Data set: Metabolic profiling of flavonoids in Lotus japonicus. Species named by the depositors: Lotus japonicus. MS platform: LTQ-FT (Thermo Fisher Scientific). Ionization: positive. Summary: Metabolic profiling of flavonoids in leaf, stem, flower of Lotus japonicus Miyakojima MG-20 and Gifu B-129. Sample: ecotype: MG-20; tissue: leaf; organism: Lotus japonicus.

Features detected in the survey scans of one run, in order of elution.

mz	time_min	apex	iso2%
405.2075	42.59	1.3e4	-
551.8510	42.63	2.1e4	-
1254.6182	42.64	2.3e4	-
1126.6861	42.66	7.5e4	-
1253.6147	42.67	3.2e4	-
1118.6801	42.68	4.6e4	-
550.8481	42.68	1.9e4	-
378.0348	42.70	6.2e4	-
810.3986	42.71	4.5e4	-
304.6404	42.71	1.6e4	-
540.6127	42.72	3.2e4	-
376.0379	42.73	6.8e4	-
249.2059	42.73	4.2e4	-
811.9187	42.73	1.8e4	-
562.8425	42.78	1.6e4	-
271.1878	42.81	3.1e4	-
886.3605	42.81	1.6e4	-
1237.6199	42.82	2.2e4	29
378.0349	42.89	6.5e4	-
304.6404	42.89	1.5e4	-
1126.6497	42.90	3.7e4	-
249.2058	42.92	3.5e4	-
266.2324	42.92	3.4e4	-
391.2837	42.93	1.6e4	-
551.8539	42.93	1.3e4	-
540.9464	42.94	3.1e4	-
304.6402	42.97	1.5e4	-
570.3252	42.97	2.5e4	-
379.0393	42.99	3.5e4	-
1103.6577	42.99	1.5e4	-
878.7898	43.00	1.5e4	-
377.0412	43.00	1.3e4	-
1139.6021	43.01	3.1e4	-
266.2323	43.03	3.4e4	-
1317.1791	43.03	1.6e4	-
878.1209	43.04	1.5e4	-
271.1878	43.06	2.9e4	-
1139.6153	43.08	4.9e4	-
550.8478	43.09	1.8e4	-
811.3876	43.10	3.8e4	-
